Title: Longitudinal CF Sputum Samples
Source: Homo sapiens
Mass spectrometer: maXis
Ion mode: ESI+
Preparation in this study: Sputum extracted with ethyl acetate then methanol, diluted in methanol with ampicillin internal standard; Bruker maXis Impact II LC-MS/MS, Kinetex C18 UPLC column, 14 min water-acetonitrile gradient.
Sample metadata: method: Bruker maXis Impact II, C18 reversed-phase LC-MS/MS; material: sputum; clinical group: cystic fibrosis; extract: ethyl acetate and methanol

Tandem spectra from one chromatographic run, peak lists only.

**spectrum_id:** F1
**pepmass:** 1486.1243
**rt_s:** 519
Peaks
m=826.679 i=5
m=789.621 i=7
m=788.616 i=27
m=786.590 i=17
m=785.581 i=18
m=784.584 i=45
m=762.599 i=7
m=760.578 i=16
m=759.566 i=46
m=758.569 i=100
m=734.586 i=5
m=733.546 i=7
m=732.542 i=8
m=184.072 i=18

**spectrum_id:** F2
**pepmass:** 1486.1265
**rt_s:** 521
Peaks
m=789.620 i=9
m=788.614 i=24
m=787.606 i=9
m=786.595 i=11
m=785.585 i=15
m=784.586 i=46
m=762.596 i=7
m=761.572 i=6
m=760.574 i=22
m=759.574 i=41
m=758.569 i=100
m=754.569 i=5
m=732.543 i=7
m=184.075 i=14

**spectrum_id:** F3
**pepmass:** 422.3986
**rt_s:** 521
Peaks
m=341.324 i=18
m=340.321 i=100
m=333.146 i=7
m=284.259 i=21
m=283.263 i=83
m=226.109 i=5
m=189.047 i=5
m=149.022 i=7
m=123.114 i=8
m=102.092 i=16
m=97.948 i=5
m=91.947 i=6
m=84.079 i=5
m=83.087 i=6

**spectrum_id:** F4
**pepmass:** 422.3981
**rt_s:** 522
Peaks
m=341.325 i=13
m=340.319 i=55
m=285.263 i=4
m=284.261 i=22
m=283.264 i=100
m=178.978 i=5
m=169.013 i=4
m=155.019 i=4
m=123.086 i=4
m=103.092 i=6
m=102.090 i=14
m=98.986 i=7
m=86.088 i=4
m=84.082 i=9

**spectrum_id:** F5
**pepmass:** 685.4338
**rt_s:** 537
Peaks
m=685.434 i=100
m=609.400 i=4
m=608.389 i=3
m=553.341 i=6
m=552.338 i=3
m=497.266 i=2
m=496.276 i=2
m=339.132 i=2
m=184.071 i=38
m=177.047 i=2
m=165.165 i=2
m=125.000 i=3
m=118.088 i=2
m=101.060 i=2

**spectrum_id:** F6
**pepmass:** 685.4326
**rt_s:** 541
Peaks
m=685.430 i=67
m=499.327 i=5
m=496.273 i=7
m=487.367 i=7
m=391.293 i=6
m=270.005 i=6
m=265.278 i=8
m=231.223 i=7
m=207.205 i=6
m=184.130 i=7
m=184.073 i=100
m=169.084 i=6
m=137.131 i=7
m=118.088 i=7

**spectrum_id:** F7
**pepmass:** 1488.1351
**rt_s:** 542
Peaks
m=789.619 i=31
m=788.614 i=44
m=786.596 i=21
m=785.587 i=33
m=784.584 i=49
m=762.595 i=11
m=760.570 i=15
m=759.572 i=57
m=758.570 i=100
m=745.588 i=11
m=744.578 i=10
m=734.568 i=10
m=700.528 i=18
m=184.072 i=13

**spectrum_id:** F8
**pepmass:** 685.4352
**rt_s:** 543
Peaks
m=685.434 i=100
m=664.450 i=3
m=609.398 i=4
m=552.325 i=5
m=518.380 i=2
m=501.383 i=2
m=496.268 i=4
m=339.187 i=2
m=249.228 i=2
m=197.155 i=2
m=184.073 i=34
m=137.058 i=2
m=123.038 i=2
m=98.985 i=3

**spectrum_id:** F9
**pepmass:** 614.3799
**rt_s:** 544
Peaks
m=612.480 i=28
m=612.423 i=9
m=558.391 i=14
m=557.392 i=100
m=520.507 i=18
m=368.351 i=23
m=264.268 i=22
m=261.158 i=7
m=204.087 i=20
m=186.076 i=15
m=168.066 i=7
m=139.072 i=8
m=138.051 i=16
m=104.106 i=32

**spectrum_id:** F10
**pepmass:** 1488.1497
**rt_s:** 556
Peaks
m=1488.156 i=21
m=789.624 i=34
m=788.616 i=65
m=786.593 i=30
m=785.585 i=36
m=784.581 i=59
m=762.597 i=20
m=760.591 i=22
m=759.570 i=43
m=758.568 i=100
m=745.596 i=20
m=744.587 i=26
m=704.562 i=26
m=703.571 i=56

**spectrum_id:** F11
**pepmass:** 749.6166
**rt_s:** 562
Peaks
m=747.607 i=2
m=746.599 i=3
m=611.540 i=5
m=607.554 i=3
m=606.551 i=13
m=605.549 i=19
m=392.291 i=6
m=362.277 i=3
m=361.272 i=23
m=307.296 i=3
m=203.178 i=2
m=186.078 i=2
m=185.077 i=13
m=184.073 i=100

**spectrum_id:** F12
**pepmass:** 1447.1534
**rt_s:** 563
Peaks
m=1447.161 i=17
m=746.599 i=3
m=745.586 i=5
m=744.588 i=11
m=726.544 i=3
m=725.562 i=9
m=722.588 i=3
m=720.573 i=3
m=719.590 i=2
m=718.567 i=6
m=705.580 i=7
m=704.581 i=33
m=703.574 i=100
m=184.071 i=23

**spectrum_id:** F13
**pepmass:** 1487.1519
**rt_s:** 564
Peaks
m=1487.152 i=45
m=1485.135 i=29
m=788.625 i=13
m=784.577 i=11
m=783.571 i=7
m=782.564 i=12
m=760.575 i=7
m=759.559 i=8
m=758.569 i=30
m=744.582 i=7
m=705.576 i=16
m=704.576 i=61
m=703.573 i=100
m=184.073 i=37

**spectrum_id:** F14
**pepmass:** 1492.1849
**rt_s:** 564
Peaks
m=1492.179 i=33
m=1490.191 i=10
m=1489.167 i=17
m=1488.152 i=9
m=789.608 i=10
m=788.612 i=12
m=762.599 i=6
m=758.568 i=7
m=744.583 i=10
m=725.560 i=12
m=705.585 i=7
m=704.575 i=49
m=703.572 i=100
m=184.072 i=28

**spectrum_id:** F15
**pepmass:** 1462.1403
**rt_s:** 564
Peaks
m=1462.144 i=53
m=1460.116 i=4
m=1459.090 i=5
m=766.567 i=5
m=759.561 i=11
m=758.572 i=31
m=734.602 i=5
m=726.567 i=6
m=725.568 i=9
m=706.579 i=9
m=705.579 i=42
m=704.576 i=43
m=703.570 i=100
m=184.073 i=28

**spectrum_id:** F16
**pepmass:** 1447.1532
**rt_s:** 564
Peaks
m=1447.167 i=20
m=1407.152 i=3
m=745.591 i=6
m=744.589 i=16
m=726.585 i=3
m=725.539 i=6
m=719.581 i=3
m=718.574 i=9
m=717.591 i=2
m=705.574 i=10
m=704.575 i=37
m=703.571 i=100
m=604.576 i=2
m=184.071 i=19

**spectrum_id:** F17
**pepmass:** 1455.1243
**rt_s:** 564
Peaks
m=1452.197 i=2
m=758.580 i=3
m=726.553 i=4
m=725.558 i=8
m=706.567 i=3
m=705.576 i=11
m=704.575 i=50
m=703.573 i=100
m=184.073 i=19

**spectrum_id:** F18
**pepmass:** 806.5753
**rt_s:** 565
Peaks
m=806.565 i=15
m=804.547 i=8
m=749.504 i=3
m=747.501 i=5
m=745.474 i=5
m=624.502 i=3
m=623.500 i=7
m=621.480 i=4
m=446.338 i=5
m=387.290 i=4
m=361.270 i=17
m=185.077 i=7
m=184.073 i=100
m=146.981 i=10

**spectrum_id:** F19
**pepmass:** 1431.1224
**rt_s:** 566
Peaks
m=728.573 i=2
m=726.553 i=3
m=725.559 i=4
m=705.577 i=10
m=704.572 i=37
m=703.572 i=100
m=184.071 i=17

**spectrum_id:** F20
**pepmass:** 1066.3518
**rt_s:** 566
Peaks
m=850.654 i=4
m=810.602 i=5
m=806.558 i=8
m=727.568 i=8
m=726.564 i=27
m=725.761 i=5
m=725.554 i=55
m=705.587 i=11
m=704.572 i=30
m=703.572 i=100
m=540.499 i=4
m=522.380 i=4
m=271.112 i=4
m=184.072 i=30

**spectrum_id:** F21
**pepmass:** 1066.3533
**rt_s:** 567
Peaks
m=806.563 i=11
m=766.533 i=5
m=728.571 i=6
m=727.565 i=9
m=726.552 i=35
m=725.558 i=67
m=706.578 i=8
m=705.607 i=8
m=705.561 i=8
m=704.574 i=30
m=703.575 i=100
m=555.333 i=5
m=361.293 i=6
m=184.075 i=37

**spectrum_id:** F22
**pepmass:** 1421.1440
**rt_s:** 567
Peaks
m=1421.147 i=35
m=1407.136 i=6
m=876.671 i=6
m=810.577 i=7
m=726.570 i=6
m=725.566 i=16
m=720.596 i=6
m=719.584 i=11
m=718.584 i=17
m=705.579 i=10
m=704.577 i=33
m=703.676 i=5
m=703.575 i=100
m=184.073 i=34

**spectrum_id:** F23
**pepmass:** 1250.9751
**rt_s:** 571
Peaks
m=806.578 i=3
m=774.582 i=2
m=748.629 i=3
m=727.563 i=2
m=726.590 i=2
m=725.567 i=3
m=706.597 i=3
m=705.576 i=10
m=704.578 i=51
m=703.572 i=100
m=392.287 i=3
m=185.077 i=2
m=184.073 i=45

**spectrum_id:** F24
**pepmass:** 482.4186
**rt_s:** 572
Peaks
m=482.417 i=100
m=424.344 i=8
m=380.353 i=12
m=340.291 i=20
m=339.287 i=24
m=264.263 i=11
m=244.173 i=8
m=199.103 i=8
m=184.075 i=11
m=144.107 i=10
m=138.129 i=10
m=137.128 i=9
m=109.100 i=7
m=85.029 i=29

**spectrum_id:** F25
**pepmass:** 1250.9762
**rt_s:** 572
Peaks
m=726.556 i=3
m=725.559 i=3
m=706.574 i=3
m=705.580 i=6
m=704.576 i=44
m=703.663 i=3
m=703.574 i=100
m=702.551 i=2
m=700.533 i=3
m=184.073 i=42

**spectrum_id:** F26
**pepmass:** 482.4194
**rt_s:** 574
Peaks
m=482.420 i=100
m=423.338 i=10
m=422.237 i=8
m=339.283 i=14
m=308.296 i=10
m=303.310 i=8
m=269.176 i=10
m=239.122 i=8
m=184.074 i=12
m=144.100 i=23
m=136.086 i=8
m=121.119 i=8
m=97.098 i=8
m=85.028 i=48

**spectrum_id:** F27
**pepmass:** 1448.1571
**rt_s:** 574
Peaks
m=1448.153 i=15
m=1407.168 i=4
m=745.603 i=4
m=744.597 i=5
m=726.565 i=4
m=725.555 i=7
m=720.540 i=2
m=718.564 i=5
m=705.572 i=8
m=704.986 i=2
m=704.576 i=48
m=703.572 i=100
m=185.073 i=4
m=184.073 i=25

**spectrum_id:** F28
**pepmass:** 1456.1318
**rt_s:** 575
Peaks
m=758.562 i=4
m=729.562 i=2
m=726.553 i=3
m=725.556 i=10
m=705.579 i=11
m=704.574 i=40
m=703.573 i=100
m=184.072 i=22

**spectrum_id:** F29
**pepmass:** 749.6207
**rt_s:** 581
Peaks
m=611.535 i=3
m=607.556 i=3
m=606.552 i=11
m=605.550 i=14
m=392.289 i=5
m=385.274 i=5
m=362.276 i=4
m=361.273 i=26
m=307.299 i=3
m=186.076 i=3
m=185.076 i=13
m=184.073 i=100
m=135.115 i=2
m=119.086 i=2

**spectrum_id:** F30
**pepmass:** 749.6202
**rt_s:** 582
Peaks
m=746.598 i=3
m=611.543 i=4
m=606.552 i=11
m=605.550 i=19
m=392.291 i=8
m=385.273 i=3
m=362.276 i=4
m=361.272 i=29
m=307.298 i=4
m=269.224 i=3
m=203.178 i=2
m=186.077 i=2
m=185.075 i=12
m=184.073 i=100
